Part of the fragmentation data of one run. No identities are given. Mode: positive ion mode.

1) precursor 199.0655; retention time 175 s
# m/z	Abund
140.045	999
105.069	556
155.069	534
151.077	335
109.080	329
123.040	307
121.061	301
125.023	301
167.036	284
155.118	278
135.083	255
174.084	233
104.869	204
97.030	193
156.074	170
128.987	165
168.038	119
197.083	114
130.897	62

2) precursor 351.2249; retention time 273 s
# m/z	Abund
349.198	999
240.164	345
288.090	333
123.084	321
223.122	321
263.119	310
190.105	304
259.224	298
316.193	298
317.199	280
127.107	275
189.017	269
193.152	263
234.184	263
298.141	263
105.068	257
220.210	257
331.184	251
337.948	251
182.100	246
221.105	240
305.176	240
235.087	234
85.042	222
121.866	222
153.021	222
220.077	222
289.084	222

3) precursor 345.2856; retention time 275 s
# m/z	Abund
226.216	999
227.218	368
307.157	112
149.136	104
325.214	102
226.111	99
311.213	97
149.095	91
226.075	91
283.201	91
203.180	90
291.193	90
261.176	84
309.253	84
147.077	82
313.104	82
233.007	80
109.063	79
232.024	79
267.127	79
312.295	79
193.044	77
308.222	75
326.234	75
313.228	73
328.271	73
122.831	70
343.174	70

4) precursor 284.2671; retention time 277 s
# m/z	Abund
266.247	999
274.177	655
265.254	566
234.221	555
236.088	555
268.218	544
115.052	522
243.230	511
205.194	500
240.272	500
251.199	500
282.116	500
282.156	488
197.049	466
251.209	466
199.001	455
112.047	444
229.201	433
108.087	422
139.117	422
130.072	411
282.179	411
267.251	400
216.200	389
138.126	366
118.073	355
230.154	344
156.076	333

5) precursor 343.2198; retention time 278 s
# m/z	Abund
226.218	999
171.101	428
139.110	402
321.856	305
209.116	300
304.165	271
287.206	258
307.188	254
277.217	250
333.172	246
327.210	241
249.722	237
294.240	237
321.132	233
106.927	228
233.153	228
121.110	224
250.935	224
122.119	220
161.961	220
304.217	220
306.174	220
317.242	216
143.110	212
263.201	212
274.196	212
240.233	207
248.083	199

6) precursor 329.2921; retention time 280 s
# m/z	Abund
240.230	999
235.083	412
130.083	381
167.107	381
201.064	339
310.209	333
213.187	321
209.041	315
208.213	291
235.215	291
286.219	291
231.067	285
181.155	279
289.142	279
99.045	266
266.248	260
189.127	254
209.142	254
208.156	242
267.121	242
249.216	236
315.387	230
291.196	218
314.215	218
224.233	212
266.178	212
171.114	206
207.140	206

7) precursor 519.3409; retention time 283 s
# m/z	Abund
166.093	999
363.212	913
517.274	799
511.804	666
403.208	609
503.270	599
135.120	561
374.187	552
517.209	552
517.303	542
181.131	533
368.182	533
516.723	533
227.133	514
360.267	514
267.020	504
293.135	504
307.167	504
224.051	495
249.795	495
483.198	495
145.100	485
173.127	485
249.151	476
283.180	476
361.011	476
121.037	466
155.101	466

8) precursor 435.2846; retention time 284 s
# m/z	Abund
433.254	999
399.237	311
415.239	265
179.111	253
294.216	224
249.154	220
157.090	215
336.239	215
373.171	211
253.124	207
376.218	203
397.269	203
255.155	199
419.213	199
418.110	195
221.114	191
374.283	191
414.257	191
257.727	182
333.208	182
417.293	182
229.141	178
291.193	178
105.993	174
245.133	174
271.701	174
287.959	174
335.190	174

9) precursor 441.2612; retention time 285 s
# m/z	Abund
439.229	999
153.134	156
111.045	151
342.072	146
177.109	139
391.238	139
354.106	132
391.195	132
427.233	132
209.119	122
405.318	122
145.062	119
356.657	119
403.249	119
116.051	117
133.090	117
376.906	117
179.069	112
409.262	112
95.083	110
193.124	110
193.166	110
340.194	110
125.062	107
229.047	107
251.026	107
374.984	107
295.166	105

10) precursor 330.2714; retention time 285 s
# m/z	Abund
133.085	999
295.228	898
171.098	809
141.089	708
156.108	708
297.211	683
117.081	670
131.088	658
203.127	658
167.071	569
209.116	569
135.116	557
151.011	544
201.149	531
213.126	519
231.124	519
136.117	493
169.094	493
328.221	468
237.004	455
264.208	455
127.073	443
283.173	443
293.206	443
236.064	430
279.212	430
115.050	417
200.106	417

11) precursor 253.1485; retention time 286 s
# m/z	Abund
219.213	999
99.041	915
214.037	897
137.040	880
234.227	847
182.077	830
235.098	796
193.973	779
232.160	745
235.137	745
195.093	677
220.168	592
250.859	576
251.203	559
130.006	542
251.162	474
109.099	389
230.870	322
222.122	288
116.045	102
123.144	102
179.946	85

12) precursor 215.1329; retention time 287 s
# m/z	Abund
202.121	999
105.053	527
162.037	480
193.119	449
156.061	403
159.051	403
179.138	403
188.096	403
176.040	395
192.997	380
143.077	364
148.013	349
196.151	349
206.125	318
133.003	294
186.821	294
127.062	232
138.121	217
139.110	209
155.103	201
176.120	116
210.141	101
210.182	77

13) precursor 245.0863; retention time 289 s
# m/z	Abund
138.122	999
176.075	670
147.121	640
159.157	572
129.111	543
170.056	514
243.078	514
225.110	495
214.104	485
233.071	456
184.146	446
125.097	436
229.123	436
141.044	427
180.146	417
243.286	349
205.132	310
211.150	281
229.216	252
151.008	213
242.169	213
102.901	58

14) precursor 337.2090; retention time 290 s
# m/z	Abund
335.220	999
295.139	418
244.112	375
293.135	357
107.083	351
192.089	339
129.114	327
132.093	315
207.137	315
265.195	315
147.126	297
331.180	291
108.966	285
159.109	285
165.086	285
190.095	279
292.172	279
89.947	260
221.114	260
139.068	254
208.023	254
217.079	254
238.182	254
282.286	254
326.244	248
167.064	242
241.102	242
278.079	242

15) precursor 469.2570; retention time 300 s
# m/z	Abund
435.274	999
342.153	918
371.259	850
467.265	823
186.791	797
141.089	756
223.768	756
467.749	729
193.163	702
267.161	702
155.006	689
228.127	689
353.226	675
315.199	661
358.708	661
449.230	661
209.156	621
221.117	621
285.788	621
443.294	621
149.131	607
265.228	607
334.161	607
410.229	607
107.085	594
380.216	594
155.105	581
221.147	581

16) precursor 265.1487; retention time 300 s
# m/z	Abund
250.128	999
191.000	712
152.078	698
221.108	657
263.164	616
182.118	589
207.140	589
249.151	589
191.036	561
263.122	534
187.995	465
177.011	411
197.010	411
227.043	411
181.120	397
250.065	397
254.900	383
258.267	328
149.968	68

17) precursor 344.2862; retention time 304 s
# m/z	Abund
240.230	999
241.229	293
162.020	278
225.146	257
224.084	162
296.210	153
187.107	150
249.103	150
161.981	147
173.093	147
137.062	140
155.108	140
189.124	140
199.907	137
211.080	134
217.041	134
121.096	128
151.111	128
339.695	128
153.096	125
325.128	125
284.286	122
223.209	119
281.171	116
155.066	113
164.070	113
201.163	113
317.210	113

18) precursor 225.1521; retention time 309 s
# m/z	Abund
223.092	999
181.128	592
97.997	583
207.181	537
223.131	527
209.152	500
121.098	463
121.950	463
133.104	463
206.125	463
177.059	444
117.081	435
149.025	426
95.087	398
185.073	398
209.027	370
107.085	324
139.110	324
173.127	324
187.148	287
165.040	268
206.828	250
191.174	176
108.091	167
207.140	148
126.099	102

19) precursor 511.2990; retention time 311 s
# m/z	Abund
171.135	999
509.301	883
491.301	767
493.282	737
366.874	640
361.095	631
183.143	582
269.079	572
119.088	563
451.143	563
239.039	553
261.128	514
475.282	514
497.317	514
133.095	504
215.086	504
276.131	504
360.018	504
501.711	504
251.133	495
303.155	495
265.176	485
276.154	485
478.076	485
508.258	485
508.788	485
355.227	475
384.189	475

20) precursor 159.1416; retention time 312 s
# m/z	Abund
97.989	999
131.102	982
103.073	816
159.139	816
149.024	733
145.071	699
93.052	666
146.087	649
139.115	599

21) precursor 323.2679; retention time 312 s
# m/z	Abund
277.216	999
262.145	603
131.079	572
166.093	541
171.103	541
197.114	541
105.064	520
296.159	510
276.842	500
95.081	489
97.059	479
173.824	479
217.193	468
143.098	458
165.127	458
265.179	458
266.250	458
267.264	458
145.045	448
181.048	437
221.153	437
321.205	427
117.068	406
307.199	406
321.249	406
185.889	395
207.069	395
285.280	395

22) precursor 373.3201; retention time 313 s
# m/z	Abund
275.140	999
251.080	647
354.211	647
313.219	593
253.217	571
295.226	538
340.283	538
203.000	527
239.166	527
287.253	527
357.173	527
327.173	516
332.660	516
293.211	505
358.046	483
201.152	472
137.099	461
298.231	461
303.197	461
313.697	461
199.083	450
305.245	450
113.082	439
299.222	439
105.923	428
299.167	417
255.158	406
365.720	406

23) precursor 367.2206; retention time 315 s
# m/z	Abund
365.190	999
365.142	657
347.180	456
328.679	369
187.150	355
240.145	355
313.221	329
321.143	329
308.264	315
289.064	309
314.924	309
163.111	302
136.094	288
169.110	288
308.145	282
330.211	282
365.229	282
181.083	275
329.257	268
268.264	262
140.119	255
165.063	248
348.255	248
355.208	248
197.114	242
241.078	235
154.047	228
255.161	228

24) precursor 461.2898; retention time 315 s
# m/z	Abund
443.266	999
273.175	969
227.128	719
245.138	715
444.262	394
246.144	334
397.226	264
445.273	264
274.176	250
98.101	224
139.007	200
143.039	190
353.152	190
321.096	180
189.124	170
199.137	167
309.184	164
357.191	164
107.083	160
225.122	160
239.166	154
171.103	150
291.152	150
452.171	150
153.090	147
176.889	147
239.049	147
296.344	147

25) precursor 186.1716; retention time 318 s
# m/z	Abund
114.087	999
127.154	677
167.113	597
110.971	586
129.997	586
115.095	517
128.101	517
167.017	494
144.014	482
156.089	471
166.093	459
128.948	448
144.985	413
154.064	413
163.945	413
183.183	252
104.950	161
122.082	149

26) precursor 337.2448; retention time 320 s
# m/z	Abund
335.182	999
335.221	814
252.166	466
201.121	444
247.235	414
321.317	400
277.074	392
217.087	377
126.023	370
182.072	370
320.237	363
307.133	355
106.128	341
299.146	341
318.203	318
274.750	311
326.162	311
272.104	304
257.190	296
223.125	289
177.125	281
229.128	281
231.058	281
195.093	274
91.051	266
131.084	266
201.158	266
313.217	266

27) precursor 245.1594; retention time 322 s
# m/z	Abund
183.140	999
215.113	982
229.114	892
243.184	892
173.069	874
153.129	857
171.122	857
136.074	839
142.953	839
156.041	821
189.176	821
103.056	803
193.157	749
115.074	678
203.121	660
226.992	660
183.164	624
157.811	571
145.093	535
184.089	535
243.233	518
207.178	500
92.080	411
151.006	357
243.146	357
227.982	250
214.142	214
243.087	178

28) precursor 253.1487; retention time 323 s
# m/z	Abund
251.126	999
251.158	570
205.086	423
225.110	376
194.105	347
125.093	317
193.111	317
170.809	312
216.150	312
144.155	294
237.182	288
138.063	264
229.126	264
126.030	258
142.005	258
191.105	258
98.093	247
216.036	247
223.131	247
230.121	247
194.010	241
129.057	235
239.147	235
163.105	229
187.922	229
240.976	217
233.116	211
237.218	200

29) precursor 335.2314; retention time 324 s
# m/z	Abund
333.207	999
332.119	762
333.303	619
249.157	607
149.080	583
288.148	571
238.056	559
243.096	535
290.144	535
266.214	464
333.158	464
301.208	452
169.162	440
116.054	428
182.107	416
226.222	345
278.743	345
301.139	333
249.116	250
225.101	202
114.068	71
262.996	59

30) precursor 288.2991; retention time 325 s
# m/z	Abund
270.279	999
288.296	431
146.116	250
226.258	240
225.238	230
249.142	230
193.992	225
270.321	220
241.226	215
271.273	215
153.122	206
240.279	206
270.721	201
212.067	196
270.122	196
273.218	186
286.192	181
270.083	176
269.298	166
211.060	162
253.257	157
269.275	157
184.108	137
245.196	132
199.021	113
242.917	108
130.843	93
196.776	73

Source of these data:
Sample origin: Homo sapiens
Mass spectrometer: maXis
Preparation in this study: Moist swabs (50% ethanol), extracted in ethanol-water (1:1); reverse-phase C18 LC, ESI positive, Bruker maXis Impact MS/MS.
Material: skin swab
Project: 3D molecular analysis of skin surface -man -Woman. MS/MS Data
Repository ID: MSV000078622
